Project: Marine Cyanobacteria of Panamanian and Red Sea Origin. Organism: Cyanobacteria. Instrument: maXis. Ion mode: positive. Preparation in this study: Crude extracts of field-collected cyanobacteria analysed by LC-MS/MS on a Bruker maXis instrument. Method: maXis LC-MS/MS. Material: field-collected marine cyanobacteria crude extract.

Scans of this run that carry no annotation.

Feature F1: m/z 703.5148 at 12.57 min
mz=703.510 int=100;
mz=701.546 int=1;
mz=700.562 int=2;
mz=699.552 int=1;
mz=647.437 int=1;
mz=593.395 int=2;
mz=592.391 int=8;
mz=591.386 int=18;
mz=535.330 int=1;
mz=480.260 int=2;
mz=479.263 int=6;
mz=461.249 int=1;
mz=349.126 int=1;
mz=209.076 int=1

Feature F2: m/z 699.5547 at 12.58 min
mz=699.546 int=34;
mz=671.532 int=7;
mz=648.437 int=7;
mz=607.452 int=7;
mz=592.390 int=15;
mz=591.385 int=100;
mz=480.270 int=9;
mz=479.261 int=49;
mz=461.253 int=15;
mz=439.274 int=19;
mz=327.153 int=9;
mz=235.062 int=8;
mz=222.887 int=8;
mz=181.051 int=9

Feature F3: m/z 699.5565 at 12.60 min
mz=699.557 int=32;
mz=592.386 int=21;
mz=591.389 int=100;
mz=551.391 int=10;
mz=479.263 int=45;
mz=461.251 int=8;
mz=439.271 int=10;
mz=423.194 int=7;
mz=367.129 int=7;
mz=327.141 int=8;
mz=271.084 int=7;
mz=253.073 int=10;
mz=235.056 int=7;
mz=209.087 int=12

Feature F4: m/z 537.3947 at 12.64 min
mz=537.392 int=100;
mz=534.303 int=5;
mz=318.793 int=3;
mz=282.277 int=4;
mz=264.271 int=3;
mz=256.266 int=6;
mz=136.093 int=5

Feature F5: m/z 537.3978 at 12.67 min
mz=537.398 int=100;
mz=535.787 int=1;
mz=520.512 int=2;
mz=465.795 int=1;
mz=369.207 int=1;
mz=331.224 int=1;
mz=282.287 int=1;
mz=264.274 int=1

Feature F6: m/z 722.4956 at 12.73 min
mz=685.437 int=34;
mz=665.462 int=14;
mz=664.462 int=33;
mz=663.456 int=100;
mz=608.386 int=10;
mz=607.394 int=6;
mz=553.328 int=5;
mz=552.332 int=23;
mz=551.397 int=5;
mz=551.328 int=32;
mz=497.282 int=6;
mz=496.276 int=18;
mz=495.269 int=72;
mz=439.210 int=10

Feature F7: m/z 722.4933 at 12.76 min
mz=686.440 int=22;
mz=685.437 int=73;
mz=665.462 int=13;
mz=664.457 int=46;
mz=663.457 int=100;
mz=608.396 int=7;
mz=607.392 int=12;
mz=553.336 int=7;
mz=552.331 int=16;
mz=551.327 int=35;
mz=496.270 int=24;
mz=495.268 int=71;
mz=440.210 int=9;
mz=439.204 int=20

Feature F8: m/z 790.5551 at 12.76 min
mz=665.472 int=8;
mz=664.458 int=12;
mz=663.451 int=18;
mz=608.394 int=5;
mz=551.333 int=7;
mz=496.271 int=5;
mz=495.258 int=7;
mz=131.161 int=8;
mz=130.160 int=32;
mz=129.111 int=6;
mz=128.108 int=100;
mz=124.087 int=14;
mz=123.095 int=5;
mz=122.098 int=11

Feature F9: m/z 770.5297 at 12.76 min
mz=768.543 int=6;
mz=728.364 int=9;
mz=727.374 int=15;
mz=725.365 int=16;
mz=665.488 int=8;
mz=664.508 int=7;
mz=663.532 int=7;
mz=663.449 int=25;
mz=551.327 int=7;
mz=496.265 int=6;
mz=495.273 int=8;
mz=439.209 int=7;
mz=109.078 int=31;
mz=108.081 int=100

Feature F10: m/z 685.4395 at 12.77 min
mz=685.644 int=1;
mz=685.435 int=100;
mz=684.409 int=1

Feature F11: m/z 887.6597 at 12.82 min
mz=887.658 int=100;
mz=885.653 int=11;
mz=819.606 int=5;
mz=818.610 int=10;
mz=776.537 int=9;
mz=775.526 int=14;
mz=773.531 int=7;
mz=663.439 int=11;
mz=548.341 int=7;
mz=275.190 int=7;
mz=229.145 int=6;
mz=227.152 int=6;
mz=225.138 int=12;
mz=177.111 int=8

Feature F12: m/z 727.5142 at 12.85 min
mz=727.507 int=35;
mz=725.550 int=8;
mz=724.627 int=8;
mz=724.395 int=7;
mz=698.580 int=9;
mz=687.442 int=17;
mz=686.682 int=7;
mz=686.440 int=53;
mz=685.433 int=100;
mz=683.318 int=8;
mz=666.460 int=9;
mz=664.461 int=14;
mz=652.852 int=9;
mz=641.483 int=17

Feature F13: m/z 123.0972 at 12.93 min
mz=123.093 int=100;
mz=121.088 int=33;
mz=108.077 int=71;
mz=107.075 int=87;
mz=106.063 int=72;
mz=103.952 int=42;
mz=81.974 int=47

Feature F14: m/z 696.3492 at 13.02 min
mz=694.358 int=5;
mz=693.569 int=8;
mz=693.478 int=16;
mz=657.313 int=6;
mz=656.320 int=23;
mz=655.315 int=68;
mz=654.320 int=67;
mz=654.252 int=5;
mz=653.461 int=8;
mz=653.318 int=100;
mz=639.276 int=10;
mz=638.293 int=10;
mz=637.284 int=8;
mz=597.139 int=7

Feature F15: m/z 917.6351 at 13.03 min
mz=917.630 int=100;
mz=915.677 int=11;
mz=914.658 int=9;
mz=859.625 int=6;
mz=857.613 int=11;
mz=805.493 int=8;
mz=789.981 int=6;
mz=745.493 int=6;
mz=361.154 int=7;
mz=351.107 int=15;
mz=325.085 int=5;
mz=315.094 int=7;
mz=305.150 int=5;
mz=305.093 int=6

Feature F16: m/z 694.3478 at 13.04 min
mz=691.589 int=7;
mz=691.376 int=8;
mz=690.514 int=6;
mz=657.319 int=11;
mz=656.319 int=22;
mz=655.320 int=66;
mz=654.318 int=74;
mz=653.320 int=100;
mz=640.295 int=7;
mz=639.282 int=10;
mz=638.283 int=8;
mz=637.281 int=12;
mz=597.258 int=5;
mz=587.518 int=5

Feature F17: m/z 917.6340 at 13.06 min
mz=917.632 int=100;
mz=915.680 int=18;
mz=914.678 int=13;
mz=858.613 int=10;
mz=857.614 int=12;
mz=745.473 int=8;
mz=352.109 int=9;
mz=351.102 int=30;
mz=345.724 int=8;
mz=311.111 int=12;
mz=305.097 int=9;
mz=293.106 int=9;
mz=287.092 int=9;
mz=259.096 int=7

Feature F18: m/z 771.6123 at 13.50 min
mz=771.609 int=100;
mz=769.612 int=10;
mz=491.342 int=4

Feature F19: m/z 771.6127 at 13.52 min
mz=771.609 int=100;
mz=769.938 int=5;
mz=769.606 int=4;
mz=108.081 int=5

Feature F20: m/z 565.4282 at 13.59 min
mz=565.427 int=100;
mz=563.374 int=6;
mz=562.404 int=6;
mz=311.313 int=4;
mz=310.312 int=11;
mz=299.303 int=6;
mz=282.281 int=11;
mz=281.295 int=4

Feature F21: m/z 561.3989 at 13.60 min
mz=561.395 int=100;
mz=310.305 int=30;
mz=282.281 int=74;
mz=224.247 int=50;
mz=168.137 int=33

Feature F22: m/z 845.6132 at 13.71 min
mz=845.610 int=100;
mz=843.667 int=9;
mz=842.648 int=7;
mz=787.600 int=7;
mz=785.586 int=12;
mz=733.473 int=7;
mz=731.522 int=9;
mz=673.454 int=9;
mz=561.330 int=10;
mz=297.097 int=7;
mz=280.094 int=11;
mz=279.088 int=23;
mz=235.091 int=7;
mz=233.080 int=8

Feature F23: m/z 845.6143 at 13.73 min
mz=845.612 int=100;
mz=842.640 int=12;
mz=786.589 int=6;
mz=785.578 int=12;
mz=735.503 int=4;
mz=734.496 int=5;
mz=733.491 int=9;
mz=730.527 int=4;
mz=674.471 int=5;
mz=673.468 int=14;
mz=297.098 int=12;
mz=279.089 int=20;
mz=261.076 int=5;
mz=207.101 int=5

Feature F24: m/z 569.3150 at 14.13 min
mz=569.313 int=100;
mz=567.298 int=19;
mz=525.285 int=8;
mz=430.904 int=5;
mz=229.092 int=5;
mz=210.190 int=6

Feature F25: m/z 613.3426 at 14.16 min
mz=613.339 int=100;
mz=611.517 int=9;
mz=611.321 int=11;
mz=610.325 int=7;
mz=606.630 int=8;
mz=341.308 int=8;
mz=262.258 int=6;
mz=104.109 int=8

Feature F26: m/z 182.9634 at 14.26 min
mz=161.967 int=25;
mz=159.970 int=23;
mz=143.960 int=58;
mz=141.959 int=100;
mz=140.960 int=13;
mz=139.988 int=13;
mz=126.969 int=51;
mz=117.979 int=31;
mz=116.972 int=84;
mz=114.956 int=22;
mz=113.965 int=33;
mz=99.969 int=28;
mz=98.962 int=45;
mz=97.969 int=73

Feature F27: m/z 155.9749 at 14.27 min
mz=155.975 int=26;
mz=153.974 int=12;
mz=150.968 int=41;
mz=142.955 int=26;
mz=134.961 int=13;
mz=132.958 int=100;
mz=131.955 int=19;
mz=130.000 int=14;
mz=116.972 int=12;
mz=115.964 int=24;
mz=114.948 int=19;
mz=111.985 int=18;
mz=98.976 int=17;
mz=97.965 int=11

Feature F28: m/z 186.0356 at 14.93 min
mz=181.027 int=22;
mz=171.058 int=7;
mz=164.024 int=13;
mz=163.017 int=100;
mz=152.059 int=9;
mz=146.007 int=7;
mz=145.007 int=54;
mz=144.021 int=11;
mz=122.012 int=5;
mz=121.008 int=25;
mz=119.028 int=6;
mz=102.997 int=16;
mz=101.018 int=27;
mz=70.090 int=7
